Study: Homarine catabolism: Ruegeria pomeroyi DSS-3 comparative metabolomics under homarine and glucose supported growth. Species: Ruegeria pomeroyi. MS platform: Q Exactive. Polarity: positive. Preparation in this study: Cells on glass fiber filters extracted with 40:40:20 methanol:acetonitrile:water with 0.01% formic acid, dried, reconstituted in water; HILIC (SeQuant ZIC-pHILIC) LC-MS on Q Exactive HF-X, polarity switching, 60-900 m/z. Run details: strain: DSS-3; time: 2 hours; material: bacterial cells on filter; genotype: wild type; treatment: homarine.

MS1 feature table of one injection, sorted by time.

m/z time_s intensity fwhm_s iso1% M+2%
127.0868 299 1.2e5 4 - -
115.0870 299 1.2e5 4 - -
125.0712 299 1.0e5 5 - -
103.0870 299 9.5e4 4 - -
89.0715 299 9.5e4 4 - -
145.0972 299 9.4e4 4 - -
100.0511 299 9.2e4 5 - -
153.0772 299 7.7e4 8 - -
150.1026 299 7.6e4 6 - -
130.0613 299 7.1e4 7 - -
143.0816 299 6.5e4 5 - -
220.1184 299 6.4e4 7 - -
195.0878 299 6.0e4 6 - -
111.0920 299 6.0e4 6 - -
85.0403 299 5.6e4 3 - -
119.0355 299 5.4e4 35 - -
232.1193 299 4.9e4 40 - -
96.0562 299 4.7e4 7 - -
127.0616 299 4.6e4 7 - -
141.0659 299 4.2e4 6 - -
134.0904 299 4.0e4 29 - -
100.0874 299 3.5e4 6 - -
85.0515 299 3.5e4 17 - -
89.0351 299 3.4e4 18 - -
99.0922 299 3.2e4 21 - -
157.0973 299 3.1e4 22 - -
139.0866 299 2.8e4 16 - -
155.0815 299 2.7e4 26 - -
121.0763 299 1.9e4 18 - -
259.1692 299 1.9e4 5 - -
290.0855 300 3.0e4 20 - -
180.0957 300 2.6e4 31 - -
164.1071 300 2.0e4 14 - -
177.0884 300 1.9e4 11 - -
247.1652 300 1.8e4 43 - -
61.0485 301 2.8e4 4 - -
225.0661 301 2.0e4 18 - -
306.1811 302 2.3e4 18 - -
158.0813 302 1.8e4 40 - -
95.0190 303 2.2e4 39 - -
166.0499 303 2.0e4 25 - -
262.1438 303 1.7e4 37 - -
226.8102 303 1.7e4 11 - -
124.1034 303 1.6e4 34 - -
137.0589 304 6.6e4 32 - -
141.0470 304 5.2e4 23 - -
186.1854 304 1.9e4 25 - -
250.9880 305 6.9e4 152 - -
275.1170 305 2.1e4 13 - -
170.0813 305 1.7e4 10 - -
334.3103 306 2.4e4 27 - -
187.1442 306 1.8e4 36 - -
288.2530 306 1.8e4 14 - -
153.0911 307 1.9e4 35 - -
96.0449 308 6.0e4 24 - -
186.2217 308 2.5e4 68 - -
225.1963 308 1.9e4 19 - -
380.3372 308 1.8e4 23 - -
258.2433 308 1.7e4 8 - -
117.1026 308 1.7e4 31 - -
210.0584 309 1.8e4 24 - -
304.2845 309 1.7e4 28 - -
258.2793 310 2.1e4 32 - -
120.1022 310 2.0e4 13 - -
227.1635 310 1.9e4 36 - -
211.1694 311 2.4e4 38 - -
86.0971 311 2.0e4 37 - -
140.0108 311 1.8e4 9 - -
155.1068 311 1.7e4 20 - -
84.0814 312 1.7e4 30 - -
233.9148 313 1.9e4 37 - -
115.0505 314 2.2e4 44 - -
199.1694 315 2.1e4 38 - -
195.0880 315 1.7e4 29 - -
129.1025 315 1.6e4 16 - -
80.9485 317 1.7e4 10 - -
203.1027 318 4.3e4 36 - -
259.1476 318 2.0e4 8 - -
227.2006 318 1.8e4 29 - -
98.0969 319 2.0e4 44 - -
396.9162 319 1.6e4 28 - -
160.0969 320 1.7e4 28 - -
475.2974 321 2.1e4 32 - -
137.0823 322 4.4e4 5 - -
136.0870 322 2.3e4 11 - -
139.0867 322 1.9e4 22 - -
127.0504 322 1.6e4 25 - -
681.4830 324 1.7e4 14 - -
569.2993 325 1.8e4 26 - -
130.0613 326 2.0e4 27 - -
222.1489 327 1.9e4 30 - -
110.0604 331 1.4e5 25 - -
139.0978 333 4.7e4 8 - -
154.0975 333 4.1e4 5 - -
156.0769 333 2.7e4 7 - -
85.0403 333 2.2e4 7 - -
332.1622 333 1.9e4 25 - -
355.3682 333 1.7e4 32 - -
167.0931 333 1.6e4 12 - -
97.0844 334 1.2e5 6 - -
405.1995 334 2.0e4 30 - -
226.2108 335 1.9e4 8 - -
152.0818 335 1.8e4 8 - -
340.3483 335 1.7e4 28 - -
240.1707 335 2.1e4 17 - -
275.1036 335 1.8e4 13 - -
207.1129 335 1.7e4 19 - -
229.1915 335 1.6e4 31 - -
282.1911 336 2.5e4 16 - -
167.1068 336 2.3e4 34 - -
371.3268 336 2.3e4 40 - -
155.0816 336 1.8e4 17 - -
176.0919 337 3.6e4 43 - -
94.0456 337 3.3e4 21 - -
335.1578 337 2.5e4 24 - -
397.2697 337 2.2e4 12 - -
216.0666 337 2.1e4 37 - -
183.1017 337 2.0e4 29 - -
79.0422 337 1.9e4 16 - -
188.1281 338 2.4e4 12 - -
193.1588 338 2.2e4 37 - -
126.0915 338 2.1e4 48 - -
140.1071 338 2.0e4 25 - -
184.1698 338 1.9e4 10 - -
371.3631 338 1.7e4 11 - -
176.1395 339 2.2e4 52 - -
250.1781 339 2.2e4 15 - -
218.2115 339 1.8e4 31 - -
84.0450 339 1.7e4 11 - -
103.0547 340 7.5e4 28 - -
140.1434 340 6.7e4 31 - -
167.1544 340 2.0e4 25 - -
173.1303 341 4.7e4 14 - -
222.1124 341 2.4e4 11 - -
278.2025 341 2.4e4 23 - -
262.1245 342 3.5e4 22 - -
330.0598 342 3.3e4 29 - -
127.0616 342 1.8e4 28 - -
339.3453 343 1.3e5 266 - -
278.9032 343 3.3e4 27 - -
332.1857 343 3.2e4 22 - -
218.9366 343 2.8e4 10 - -
400.8876 344 4.6e4 81 - -
166.0724 344 4.4e4 16 - -
127.1249 344 4.1e4 18 - -
141.5099 344 4.0e4 9 - -
275.1753 344 2.9e4 18 - -
199.1806 344 2.4e4 42 - -
302.1477 344 2.3e4 7 - -
277.1993 345 1.9e5 466 - -
137.1074 345 3.9e4 135 - -
148.0970 345 3.4e4 17 - -
192.1749 345 2.8e4 81 - -
115.0506 345 2.6e4 6 - -
332.1622 345 2.3e4 6 - -
105.0452 346 6.9e4 242 - -
170.0597 346 4.0e4 16 - -
112.0761 346 3.8e4 8 - -
65.0268 346 3.5e4 8 - -
492.3240 347 8.0e4 257 42 -
164.1435 348 1.8e5 437 - -
536.1657 348 7.1e4 224 - -
226.1802 348 5.7e4 28 - -
384.3585 348 5.0e4 75 - -
151.1312 348 4.8e4 45 - -
145.9855 348 4.1e4 21 - -
140.9592 348 3.9e4 30 - -
144.9277 348 2.8e4 14 - -
123.0919 349 1.6e5 272 - -
140.0820 350 1.6e5 6 - -
122.0715 350 1.5e5 6 - -
113.0713 350 8.8e4 11 - -
87.0923 350 4.8e4 8 - -
125.1075 351 6.0e4 22 - -
105.0429 351 5.0e4 17 - -
145.0971 352 5.1e4 19 - -
84.0575 352 4.2e4 7 - -
180.1020 352 4.2e4 16 - -
152.0473 354 5.4e4 20 - -
157.1701 354 5.1e4 64 - -
133.0761 354 4.0e4 16 - -
69.0455 354 3.5e4 92 - -
123.8352 354 3.1e4 5 - -
175.1400 355 4.3e4 20 - -
244.2636 355 4.3e4 10 - -
234.1854 355 4.1e4 36 - -
141.2290 355 3.1e4 9 - -
125.0713 356 7.5e4 26 - -
279.1593 356 4.4e4 7 - -
140.9173 356 4.1e4 9 - -
90.0556 357 4.1e4 11 - -
339.2642 358 6.8e4 91 - -
228.0690 359 5.4e4 9 - -
117.0661 359 4.3e4 5 - -
400.2439 360 5.3e4 20 - -
316.1884 361 1.1e5 45 - -
88.1127 361 4.6e4 11 - -
143.0809 362 1.8e5 24 - -
241.1547 362 1.2e5 236 - -
78.0345 362 8.4e4 24 - -
